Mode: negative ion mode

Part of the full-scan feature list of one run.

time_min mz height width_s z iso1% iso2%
4.46 445.023 2.6e2 5 - - -
4.46 423.174 2.1e2 4 - - -
4.46 630.940 2.0e2 6 - - -
4.46 632.933 1.4e2 5 - - -
4.46 282.991 1.3e2 4 - - -
4.46 525.037 1.2e2 5 - - -
4.46 491.036 9.8e1 6 - - -
4.46 299.989 9.2e1 4 - - -
4.46 290.975 7.2e1 4 - - -
4.46 666.865 7.1e1 4 - - -
4.46 223.993 7.0e1 4 - - -
4.46 994.068 6.0e1 5 1 94 -
4.46 475.036 5.2e1 5 - - -
4.46 569.929 5.1e1 5 - - -
4.46 728.896 4.9e1 5 - - -
4.47 447.033 3.0e3 6 - - -
4.47 477.731 2.5e3 5 - - -
4.47 533.974 9.9e1 6 - - -
4.47 702.908 8.3e1 6 - - -
4.49 534.970 2.7e2 4 - - -
4.49 578.976 2.4e2 8 - - -
4.49 680.881 1.7e2 5 - - -
4.49 678.864 9.8e1 5 - - -
4.49 676.854 5.4e1 7 - - -
4.51 677.858 4.5e1 8 - - -
4.54 305.777 6.0e1 13 - - -
4.57 578.141 5.5e2 4 - - -
4.57 679.060 1.3e2 3 - - -
4.57 862.299 1.0e2 3 - - -
4.59 593.127 8.7e1 8 - - -
4.61 593.136 6.0e1 10 - - -
4.63 565.172 8.9e2 4 - - -
4.63 663.056 1.0e2 6 - - -
4.63 659.054 5.7e1 7 - - -
4.64 725.022 1.4e2 4 - - -
4.64 723.002 1.1e2 4 - - -
4.64 664.062 1.0e2 8 - - -
4.64 623.107 9.8e1 7 - - -
4.64 306.771 6.6e1 11 - - -
4.64 720.993 6.5e1 5 - - -
4.64 302.778 6.2e1 18 - - -
4.64 788.941 4.3e1 6 - - -
4.66 521.184 8.6e2 4 - - -
4.66 329.128 4.0e2 4 - - -
4.66 359.138 2.2e2 6 - - -
4.66 667.071 1.5e2 4 - - -
4.66 665.066 1.3e2 7 - - -
4.66 583.140 1.0e2 4 - - -
4.66 661.070 9.3e1 6 - - -
4.66 875.270 6.7e1 4 - - -
4.66 729.023 5.6e1 4 - - -
4.66 719.262 4.8e1 5 - - -
4.69 327.111 7.6e1 5 - - -
4.69 495.230 7.0e1 3 - - -
4.74 717.253 3.1e2 11 1 42 -
4.74 555.202 6.9e1 6 - - -
4.76 463.130 6.5e2 4 1 26 -
4.76 563.018 2.6e2 5 - - -
4.76 562.027 2.3e2 4 - - -
4.76 561.020 2.0e2 6 - - -
4.76 535.162 1.1e2 5 - - -
4.76 579.120 1.0e2 5 - - -
4.81 593.131 6.9e2 4 1 31 -
4.86 762.847 1.1e2 5 - - -
4.86 913.315 4.5e1 9 - - -
4.88 463.127 1.0e3 4 1 24 7
4.88 563.015 7.9e2 4 1 21 -
4.88 560.018 5.2e2 5 - - -
4.88 557.012 3.9e2 4 - - -
4.88 666.961 3.3e2 5 - - -
4.88 499.093 3.2e2 4 1 29 -
4.88 664.940 2.5e2 4 1 40 -
4.88 668.965 2.3e2 4 - - -
4.88 479.087 2.2e2 4 - - -
4.88 620.970 2.0e2 4 - - -
4.88 662.935 1.9e2 4 - - -
4.88 547.128 1.7e2 7 - - -
4.88 768.870 1.3e2 5 - - -
4.88 688.897 1.3e2 4 - - -
4.88 766.859 1.2e2 4 - - -
4.88 684.889 1.1e2 4 - - -
4.88 179.050 8.9e1 3 - - -
4.88 659.953 8.5e1 4 - - -
4.88 624.964 7.7e1 5 - - -
4.88 692.896 7.1e1 7 - - -
4.88 683.901 6.3e1 5 - - -
4.90 562.029 3.4e2 6 - - -
4.93 478.070 6.8e1 5 - - -
4.97 857.223 8.7e2 8 1 47 15
4.97 915.142 5.7e1 5 - - -
5.00 494.064 3.6e2 4 1 23 14
5.00 303.774 4.2e1 10 - - -
5.05 519.170 1.7e2 5 - - -
5.07 339.111 8.7e1 6 - - -
5.08 146.892 4.6e1 39 - - -
5.15 437.187 1.8e2 3 - - -
5.17 509.245 7.6e1 3 - - -
5.17 302.775 7.3e1 11 - - -
5.20 801.159 2.0e2 3 - - -
5.20 743.229 5.4e1 5 - - -
